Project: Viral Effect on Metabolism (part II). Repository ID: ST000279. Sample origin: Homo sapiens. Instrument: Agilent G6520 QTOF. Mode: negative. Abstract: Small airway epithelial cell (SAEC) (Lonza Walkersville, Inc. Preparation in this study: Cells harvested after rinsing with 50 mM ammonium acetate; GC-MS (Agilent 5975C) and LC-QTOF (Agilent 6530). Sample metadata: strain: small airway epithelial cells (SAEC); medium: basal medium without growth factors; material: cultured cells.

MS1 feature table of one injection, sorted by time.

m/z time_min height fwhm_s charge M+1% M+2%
691.180 10.15 1.5e3 9 - - -
1033.306 10.17 3.5e3 25 - - -
1097.270 10.17 2.7e3 20 1 55 -
659.113 10.17 2.2e3 12 - - -
663.098 10.17 1.7e3 7 - - -
719.126 10.17 1.6e3 11 - - -
1035.305 10.18 1.7e3 26 - - -
1181.262 10.18 1.7e3 11 1 70 71
315.111 10.20 1.3e3 51 - - -
253.073 10.22 2.2e3 63 - - -
515.149 10.22 1.8e3 40 - - -
225.078 10.22 1.6e3 9 - - -
909.382 10.22 1.5e3 30 - - -
582.170 10.22 1.3e3 19 - - -
403.095 10.23 4.1e3 28 - - -
433.183 10.23 2.6e3 30 - - -
1034.307 10.23 1.5e3 27 - - -
582.176 10.23 1.4e3 10 - - -
775.224 10.23 1.3e3 25 - - -
566.107 10.25 1.3e3 30 - - -
773.224 10.27 4.2e3 27 - - -
825.181 10.27 1.6e3 19 - - -
335.067 10.28 3.4e3 27 - - -
241.091 10.30 3.6e3 26 - - -
943.228 10.30 2.5e3 15 1 39 -
1099.321 10.30 2.5e3 18 1 50 35
322.089 10.30 2.4e3 21 - - -
1042.316 10.30 1.4e3 19 - - -
650.302 10.30 1.4e3 72 - - -
923.214 10.30 1.3e3 7 - - -
281.098 10.32 2.8e3 24 - - -
417.068 10.32 1.9e3 28 - - -
305.074 10.32 1.8e3 11 - - -
1121.317 10.32 1.8e3 18 - - -
782.234 10.32 1.7e3 19 1 45 -
744.180 10.32 1.5e3 22 - - -
522.153 10.32 1.4e3 15 - - -
862.239 10.33 2.3e3 21 - - -
945.218 10.35 3.8e3 24 1 43 -
1168.343 10.35 1.8e3 17 - - -
774.226 10.35 1.3e3 31 - - -
470.117 10.37 3.3e3 31 - - -
663.172 10.37 2.7e3 22 1 39 -
602.158 10.38 4.0e3 25 - - -
484.101 10.38 3.2e3 28 - - -
463.071 10.38 1.3e3 12 - - -
343.074 10.40 3.1e3 27 - - -
765.161 10.42 3.3e3 22 - - -
1167.260 10.42 3.0e3 19 - - -
849.145 10.42 2.5e3 23 - - -
930.256 10.42 2.3e3 23 - - -
535.125 10.42 2.1e3 27 - - -
1168.323 10.42 1.8e3 6 - - -
286.103 10.42 1.6e3 25 - - -
795.203 10.42 1.6e3 21 - - -
485.098 10.42 1.5e3 27 - - -
730.193 10.42 1.3e3 22 - - -
1190.326 10.42 1.2e3 20 - - -
531.216 10.42 1.2e3 19 - - -
908.271 10.43 4.0e3 22 - - -
909.259 10.43 1.8e3 6 1 59 -
801.213 10.43 1.6e3 22 - - -
732.416 10.43 1.3e3 16 - - -
435.124 10.45 2.7e3 28 - - -
967.196 10.45 2.5e3 24 1 49 -
1027.221 10.45 1.8e3 22 - - -
371.084 10.45 1.6e3 8 - - -
552.118 10.45 1.6e3 23 - - -
989.183 10.45 1.4e3 18 - - -
641.092 10.45 1.3e3 18 - - -
451.161 10.47 4.2e3 33 1 25 -
767.143 10.47 4.1e3 25 1 39 -
789.120 10.47 2.4e3 24 1 33 -
201.029 10.47 1.7e3 39 - - -
552.124 10.47 1.6e3 11 - - -
1189.241 10.47 1.5e3 13 - - -
871.125 10.47 1.5e3 14 - - -
404.095 10.47 1.3e3 25 - - -
337.052 10.48 4.2e3 30 - - -
689.399 10.48 4.2e3 34 - - -
670.177 10.48 4.0e3 24 - - -
707.119 10.48 3.9e3 24 1 36 -
863.491 10.48 3.8e3 30 1 51 -
671.068 10.48 2.9e3 36 - - -
837.475 10.48 2.7e3 32 1 52 -
991.165 10.48 2.1e3 13 - - -
687.110 10.48 1.9e3 4 - - -
718.394 10.48 1.9e3 20 - - -
929.161 10.48 1.8e3 12 - - -
692.159 10.48 1.8e3 17 - - -
663.087 10.48 1.8e3 27 - - -
647.343 10.48 1.6e3 22 - - -
671.172 10.48 1.6e3 25 - - -
813.076 10.48 1.5e3 8 - - -
923.162 10.48 1.4e3 11 - - -
172.005 10.48 1.4e3 21 - - -
633.296 10.48 1.3e3 21 - - -
931.150 10.48 1.2e3 19 - - -
359.069 10.48 1.2e3 8 - - -
729.103 10.50 3.1e3 15 1 30 -
275.050 10.50 2.8e3 33 - - -
419.052 10.50 2.8e3 27 - - -
390.115 10.50 2.6e3 29 - - -
1035.123 10.50 1.9e3 10 - - -
367.037 10.50 1.7e3 10 - - -
262.074 10.50 1.7e3 35 - - -
194.059 10.50 1.4e3 10 - - -
753.065 10.52 3.8e3 12 1 29 -
731.083 10.52 3.3e3 12 1 29 -
587.084 10.52 3.2e3 19 - - -
1013.145 10.52 2.5e3 12 - - -
717.399 10.52 2.5e3 19 - - -
422.994 10.52 2.4e3 17 - - -
793.054 10.52 2.3e3 13 - - -
492.100 10.52 2.2e3 28 - - -
798.123 10.52 1.6e3 8 - - -
754.157 10.52 1.5e3 11 - - -
441.035 10.52 1.5e3 16 - - -
574.100 10.52 1.3e3 15 - - -
611.045 10.53 3.1e3 16 - - -
704.371 10.53 2.7e3 27 - - -
865.469 10.53 2.1e3 30 - - -
463.063 10.53 1.7e3 14 - - -
776.143 10.53 1.6e3 13 - - -
745.418 10.53 1.6e3 25 - - -
732.409 10.53 1.5e3 23 - - -
676.356 10.53 1.5e3 31 - - -
702.378 10.53 1.3e3 30 - - -
313.079 10.53 1.3e3 25 - - -
670.358 10.53 1.3e3 19 - - -
705.060 10.53 1.2e3 9 3 182 -
866.462 10.53 1.2e3 30 - - -
538.045 10.55 2.2e3 17 - - -
719.400 10.55 2.2e3 24 1 45 -
672.374 10.55 1.8e3 30 1 66 -
691.384 10.55 1.8e3 35 - - -
635.008 10.55 1.7e3 23 - - -
693.046 10.55 1.7e3 15 - - -
881.023 10.55 1.7e3 68 - - -
592.994 10.55 1.6e3 5 - - -
715.412 10.55 1.6e3 30 - - -
703.380 10.55 1.6e3 30 - - -
590.067 10.55 1.6e3 12 - - -
493.119 10.55 1.3e3 22 - - -
487.030 10.57 4.1e3 15 - - -
510.993 10.57 3.9e3 15 - - -
688.371 10.57 2.5e3 27 - - -
516.061 10.57 2.3e3 14 - - -
859.032 10.57 1.7e3 11 - - -
382.070 10.57 1.6e3 20 - - -
247.985 10.57 1.4e3 7 - - -
313.083 10.57 1.3e3 8 - - -
706.389 10.57 1.2e3 37 - - -
553.004 10.58 2.7e3 14 - - -
569.031 10.58 2.3e3 16 - - -
674.358 10.58 1.7e3 35 - - -
660.951 10.58 1.6e3 10 - - -
185.994 10.58 1.3e3 20 - - -
598.954 10.58 1.3e3 33 - - -
662.354 10.58 1.2e3 24 - - -
547.212 10.60 3.5e3 36 - - -
576.966 10.60 3.0e3 18 - - -
590.254 10.60 2.6e3 41 - - -
527.152 10.60 2.4e3 15 - - -
731.407 10.60 2.4e3 29 - - -
516.952 10.60 2.3e3 47 - - -
690.391 10.60 2.1e3 34 - - -
374.049 10.60 1.9e3 32 - - -
354.014 10.60 1.8e3 19 - - -
286.103 10.60 1.7e3 6 - - -
371.076 10.60 1.6e3 39 - - -
396.024 10.60 1.5e3 12 - - -
730.393 10.60 1.5e3 25 - - -
682.935 10.60 1.4e3 12 - - -
306.029 10.60 1.3e3 48 - - -
556.946 10.60 1.3e3 43 - - -
527.144 10.62 2.6e3 11 - - -
241.217 10.62 2.4e3 59 - - -
272.012 10.62 2.0e3 18 - - -
469.032 10.62 1.9e3 23 - - -
406.180 10.62 1.7e3 19 - - -
633.300 10.62 1.6e3 18 - - -
592.985 10.62 1.5e3 7 - - -
185.996 10.62 1.3e3 12 - - -
292.042 10.63 2.5e3 14 - - -
339.044 10.63 2.4e3 136 - - -
211.059 10.63 2.1e3 25 - - -
574.986 10.63 1.7e3 42 - - -
487.180 10.63 1.6e3 18 - - -
492.989 10.65 3.4e3 51 - - -
518.185 10.65 2.6e3 42 - - -
467.152 10.65 2.4e3 23 - - -
487.024 10.65 2.1e3 8 - - -
255.107 10.65 1.7e3 37 - - -
337.984 10.65 1.7e3 18 - - -
60.018 10.65 1.4e3 13 - - -
644.011 10.65 1.4e3 16 - - -
574.257 10.65 1.3e3 33 - - -
419.986 10.65 1.3e3 13 - - -
450.977 10.67 4.1e3 59 - - -
